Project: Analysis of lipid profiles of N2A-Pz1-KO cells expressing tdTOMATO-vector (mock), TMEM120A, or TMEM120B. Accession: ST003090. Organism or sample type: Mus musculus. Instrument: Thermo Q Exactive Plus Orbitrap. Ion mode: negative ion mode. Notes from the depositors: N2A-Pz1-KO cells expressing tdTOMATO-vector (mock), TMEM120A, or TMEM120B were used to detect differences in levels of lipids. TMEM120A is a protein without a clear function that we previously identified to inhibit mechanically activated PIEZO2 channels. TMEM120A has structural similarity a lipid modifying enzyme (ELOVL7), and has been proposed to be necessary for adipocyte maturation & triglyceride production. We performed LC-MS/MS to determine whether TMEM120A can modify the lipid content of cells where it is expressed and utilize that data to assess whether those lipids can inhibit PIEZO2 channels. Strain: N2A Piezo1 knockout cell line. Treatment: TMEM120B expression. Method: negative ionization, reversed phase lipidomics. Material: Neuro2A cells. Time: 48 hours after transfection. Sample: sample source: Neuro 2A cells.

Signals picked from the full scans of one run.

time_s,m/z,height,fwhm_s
569,555.2854,5.6e4,10
569,858.5121,4.8e4,5
569,267.1595,4.7e4,6
569,257.1758,4.3e4,7
570,720.5191,1.2e5,12
570,694.5037,1.1e5,7
570,399.3477,7.2e4,10
570,724.3807,4.8e4,9
570,548.4161,1.1e5,7
570,263.1834,1.1e5,9
570,464.1377,9.2e4,14
570,690.3010,7.9e4,8
570,666.3613,4.6e4,10
570,273.9764,4.5e4,33
570,284.1477,4.3e4,9
570,802.5231,4.1e4,7
571,546.2807,2.7e5,13
571,201.1770,2.1e5,11
571,201.1745,1.2e5,8
571,1048.6472,6.2e4,16
571,390.2680,6.2e4,10
571,295.1581,1.6e5,11
571,282.1766,1.5e5,9
571,363.1762,1.5e5,8
571,534.2806,1.2e5,7
571,579.3068,1.1e5,13
571,467.2776,9.4e4,16
571,303.2019,8.0e4,10
571,399.2558,7.6e4,13
571,419.2413,4.4e4,11
571,236.9712,4.2e4,12
572,974.6333,1.8e5,7
572,235.1703,1.0e5,11
572,403.2678,1.0e5,12
572,574.3148,9.5e4,8
572,628.2840,8.9e4,9
572,466.1346,7.9e4,16
572,439.1157,6.8e4,9
572,365.2360,5.6e4,12
572,334.2234,1.3e5,12
572,461.2670,1.2e5,18
572,259.1913,9.9e4,8
572,538.3143,8.7e4,8
572,356.1864,7.2e4,10
572,1055.6309,5.5e4,5
572,712.4413,5.2e4,14
572,442.2663,5.1e4,12
572,1078.6247,4.8e4,3
572,1027.5788,4.4e4,6
573,388.1551,4.3e4,12
573,402.1454,4.2e4,10
573,1005.5976,1.1e5,6
573,983.6048,5.2e4,3
573,339.1649,4.8e4,15
573,379.2236,4.4e4,5
574,973.6299,3.0e5,8
574,371.1936,7.6e4,3
574,478.6235,5.5e4,9
574,437.1188,5.4e4,7
574,398.2127,5.1e4,5
574,1079.6315,5.0e4,14
574,828.4892,4.4e4,3
574,1003.6039,4.2e4,4
574,357.1593,4.1e4,7
575,335.2171,1.7e5,16
575,737.3884,1.4e5,8
575,666.2994,9.2e4,21
575,769.4164,6.8e4,7
575,664.4187,1.2e5,13
575,377.2269,1.0e5,10
575,369.1967,7.8e4,9
575,501.3064,7.4e4,10
575,622.3122,6.5e4,3
575,255.1601,5.5e4,9
575,486.3409,4.9e4,6
575,1004.5832,4.8e4,6
576,421.2722,1.4e5,12
576,270.2154,1.2e5,10
576,1108.7568,9.8e4,8
576,396.2157,9.7e4,7
576,229.9694,5.8e4,28
576,201.1132,5.4e4,12
576,207.9945,4.4e4,12
576,931.5811,5.9e4,7
576,579.9177,5.3e4,12
576,955.5831,4.5e4,4
576,218.0063,4.1e4,8
577,489.2771,3.1e5,12
577,506.3123,1.2e5,2
577,558.3145,8.6e4,7
577,1105.6478,6.6e4,5
577,311.2590,4.6e4,24
577,1023.6446,2.8e5,11
577,567.3499,2.2e5,16
577,211.0975,7.5e4,28
577,1083.6556,4.7e4,12
578,583.3360,1.2e5,11
578,745.3720,1.2e5,10
578,730.3530,7.1e4,2
578,592.3613,6.4e4,16
578,402.2714,5.3e4,13
578,374.2402,4.7e4,10
578,827.3755,4.6e4,10
578,556.3175,2.0e5,9
578,586.3990,2.0e5,10
578,669.4082,1.2e5,10
578,507.3279,1.2e5,12
578,648.3493,1.0e5,9
578,1183.7143,8.3e4,7
578,375.2366,7.7e4,10
578,573.3903,6.6e4,8
578,228.0574,4.6e4,9
578,225.0612,4.3e4,20
579,550.3143,3.3e5,20
579,726.4570,5.0e4,11
579,584.3730,4.7e4,8
579,1046.6530,4.6e4,4
579,249.1495,4.4e4,8
579,606.3673,4.3e4,5
579,361.2594,2.3e5,9
579,298.2466,1.8e5,30
579,589.4116,1.6e5,12
579,506.3144,1.2e5,11
579,554.3100,7.6e4,10
579,678.3407,6.8e4,3
579,292.0249,4.5e4,11
580,642.3770,1.8e5,12
580,1103.7193,9.8e4,8
580,797.4474,8.4e4,11
580,365.1653,7.8e4,11
580,670.4116,5.1e4,12
580,253.2173,4.4e4,4
580,744.3686,3.4e5,9
580,506.3247,3.3e5,12
580,743.3990,2.1e5,10
580,756.4692,5.5e4,7
580,638.3200,5.1e4,9
580,367.1625,4.6e4,8
581,724.3812,6.1e4,11
581,727.3679,6.0e4,11
581,826.3725,1.1e5,9
581,569.3654,6.5e4,7
581,221.0258,4.7e4,8
582,572.2972,5.0e4,13
583,537.3190,2.1e5,12
583,491.2969,1.2e5,15
583,1006.6888,7.3e4,15
583,1002.6542,4.8e4,11
583,1163.6495,6.4e4,18
584,477.9625,8.0e4,18
584,484.3311,7.6e4,7
584,470.2546,5.9e4,9
584,387.2902,5.3e4,11
584,215.0924,5.1e4,8
584,300.2623,4.6e4,9
584,981.5992,3.1e5,8
584,643.3033,1.6e5,17
584,1081.6490,1.6e5,17
584,578.2190,1.1e5,6
584,1061.5817,8.0e4,10
584,541.2890,7.6e4,9
584,278.1760,6.3e4,7
584,636.2829,5.9e4,8
584,491.8690,5.4e4,6
584,709.4305,5.2e4,20
585,979.5805,3.0e5,10
585,618.2889,1.0e5,7
585,566.3078,7.1e4,9
585,439.2735,5.4e4,9
585,1049.6588,4.3e4,5
585,249.1859,4.1e4,5
585,1164.6534,4.5e4,13
586,563.2714,1.4e5,8
586,478.6273,1.0e5,11
586,576.2709,8.6e4,10
586,538.3509,7.9e4,13
586,435.2752,6.5e4,9
586,507.3164,5.4e4,15
586,237.0376,4.7e4,4
586,1143.5850,4.5e4,5
586,267.1436,4.4e4,22
586,1003.5800,1.0e5,5
586,522.3000,1.0e5,10
586,233.0452,9.7e4,10
586,319.2102,6.1e4,12
586,508.3041,5.0e4,6
587,980.5840,1.5e5,8
587,1062.5852,5.8e4,9
587,201.0255,1.5e5,98
587,631.3807,1.1e5,8
587,538.3227,7.0e4,10
588,506.2884,1.0e5,9
589,562.3032,1.2e5,15
589,622.3127,1.1e5,14
589,217.0346,3.4e5,9
589,630.3776,2.6e5,9
589,432.2458,7.5e4,8
589,389.2349,5.4e4,8
589,516.3221,5.2e4,11
589,644.3054,4.8e4,15
590,959.6509,3.4e5,8
590,433.2420,1.4e5,10
590,466.3192,6.3e4,7
590,293.1792,5.8e4,18
590,602.3820,5.7e4,9
590,218.0335,5.2e4,21
590,613.3357,4.1e4,6
590,724.3038,1.8e5,17
590,1061.7165,6.9e4,7
590,527.3544,5.3e4,5
591,510.3197,2.1e5,10
591,536.2518,8.8e4,15
591,233.0451,8.3e4,3
591,272.2311,5.5e4,11
591,486.8966,5.4e4,8
591,202.0384,5.0e4,3
591,983.6508,4.7e4,8
591,712.4415,9.8e4,9
591,651.3508,7.4e4,7
591,482.7552,5.1e4,5
592,568.3618,2.8e5,11
592,806.3078,8.1e4,15
592,1041.6522,5.3e4,10
592,271.2278,3.1e5,12
592,576.3304,8.2e4,8
592,451.3426,4.3e4,8
592,477.9575,4.2e4,13
593,708.4467,8.5e4,16
593,526.3510,1.5e5,11
593,266.1510,8.8e4,4
593,786.3783,5.5e4,11
594,233.0452,6.3e4,5
594,382.2961,5.6e4,9
594,725.3075,5.6e4,18
594,365.1654,4.4e4,11
594,615.4073,3.3e5,12
594,421.3170,1.0e5,11
594,466.3298,9.1e4,12
594,1007.6138,6.6e4,9
594,608.3545,5.8e4,7
594,752.4743,5.6e4,10
594,486.3796,4.3e4,13
595,436.2832,2.9e5,11
595,704.3742,1.2e5,15
595,647.5577,5.9e4,13
595,239.0596,5.4e4,10
595,777.4215,9.3e4,10
596,217.0030,3.4e5,55
596,387.2751,2.5e5,15
596,611.3161,8.3e4,11
596,273.1859,4.7e4,9
597,463.2829,2.0e5,13
597,520.3017,1.3e5,11
598,610.3128,2.1e5,11
598,512.3353,2.0e5,11
598,466.2939,7.6e4,10
598,688.3825,6.4e4,18
598,432.3695,6.2e4,14
598,692.3168,6.1e4,12
598,985.6663,4.4e4,13
599,696.4088,9.7e4,15
599,208.9909,6.6e4,80
599,602.3047,4.8e4,10
599,309.2434,1.2e5,19
599,226.1894,7.6e4,15
600,734.4621,6.1e4,10
600,513.3386,5.0e4,10
601,516.3092,2.1e5,15
601,237.0410,5.1e4,68
601,726.4571,4.9e4,6
602,648.3857,2.0e5,13
602,212.1373,9.4e4,11
602,730.3897,7.0e4,12
603,349.2416,1.1e5,12
603,552.3665,5.9e4,11
603,650.4400,4.9e4,9
603,594.3773,2.7e5,13
604,640.4195,3.0e5,13
606,462.2994,7.8e4,7
607,771.4325,1.6e5,10
607,375.2751,5.6e4,9
607,668.3154,1.8e5,13
608,463.3276,3.1e5,15
608,818.3094,4.1e4,10
608,750.3215,8.5e4,12
609,546.3173,5.6e4,10
609,580.3256,5.4e4,10
610,389.2697,9.5e4,23
610,551.0317,6.0e4,61
610,507.3177,4.1e4,13
610,698.2877,2.7e5,10
610,671.2672,1.5e5,10
610,594.3410,9.5e4,8
610,381.3373,7.4e4,13
610,825.4789,5.4e4,17
610,673.2652,4.6e4,9
610,388.0294,4.3e4,25
611,492.3094,3.4e5,13
611,341.2696,8.4e4,11
611,681.2978,5.2e4,9
611,358.2962,1.1e5,12
611,757.3303,6.7e4,12
611,455.0135,6.4e4,18
611,738.4564,4.7e4,19
612,381.2046,4.6e4,10
612,672.2703,4.9e4,10
613,423.2880,2.1e5,15
613,461.2908,1.4e5,10
613,627.3515,5.3e4,11
613,447.3327,5.2e4,16
613,655.4213,4.9e4,9
613,321.2046,4.8e4,12
614,413.2908,2.1e5,12
614,323.2202,8.0e4,11
614,265.0481,5.5e4,47
614,799.4636,4.7e4,12
615,206.0070,9.5e4,67
615,233.0297,7.9e4,71
615,345.2260,9.7e4,12
615,313.2748,4.2e4,9
616,554.3254,2.4e5,18
616,303.2348,6.7e4,11
616,215.1289,5.7e4,11
616,405.2260,4.3e4,11
617,552.3302,1.2e5,11
617,585.3861,9.9e4,11
617,554.3827,9.8e4,10
617,238.0374,9.5e4,76
617,346.2452,7.5e4,10
617,414.2941,5.5e4,13
617,808.4015,4.4e4,11
617,746.3844,2.7e5,11
617,344.2296,4.9e4,12
618,585.3519,6.3e4,11
618,381.0091,4.3e4,33
618,645.3968,4.3e4,9
618,275.2015,1.5e5,15
618,347.2416,1.5e5,10
618,558.3333,9.1e4,10
618,508.3406,7.7e4,9
618,239.0338,7.6e4,74
618,1105.7452,7.1e4,9
618,650.3651,6.4e4,11
618,236.0415,5.0e4,60
618,391.2507,4.9e4,11
619,568.3621,2.2e5,12
619,828.3885,1.1e5,11
619,365.2697,1.0e5,11
619,724.4414,8.6e4,17
619,433.3170,7.4e4,9
619,461.3119,4.2e4,12
619,644.3931,8.1e4,10
619,610.3728,6.8e4,15
619,596.3564,6.0e4,12
619,207.9945,5.2e4,64
619,640.3361,4.1e4,12
620,747.3878,1.0e5,11
620,632.3935,5.8e4,20
620,910.3926,5.7e4,9
620,726.3973,4.6e4,9
621,732.3689,4.8e4,11
622,382.2962,4.4e4,11
622,234.0261,1.5e5,77
622,489.3431,7.0e4,15
623,387.0038,4.8e4,12
623,578.3463,1.5e5,16
623,307.0412,8.3e4,68
623,692.4520,7.0e4,12
624,644.3156,1.3e5,11
624,740.4726,1.1e5,11
624,384.3119,6.7e4,10
624,495.3089,5.2e4,14
624,233.0454,4.8e4,9
624,1003.6765,4.4e4,6
625,285.2434,4.4e4,18
625,452.3146,4.2e4,10
626,299.2590,1.5e5,11
626,342.2470,1.4e5,11
626,612.3283,8.7e4,12
626,564.3443,6.6e4,12
626,1029.6917,5.1e4,12
626,604.3617,4.8e4,17
626,233.0452,4.7e4,6
627,726.3198,6.6e4,11
627,645.3191,4.9e4,10
627,518.3249,7.9e4,14
627,741.4761,5.0e4,11
627,312.1791,4.1e4,9
627,434.3356,4.1e4,14
628,313.2384,1.5e5,12
628,772.4017,9.1e4,12
628,264.0337,8.3e4,25
628,296.0083,5.4e4,15
628,555.2139,5.1e4,11
628,690.3976,2.5e5,14
628,391.2076,1.6e5,11
628,323.1894,1.0e5,11
628,287.2227,7.4e4,10
629,332.2297,1.8e5,10
629,563.3160,1.1e5,10
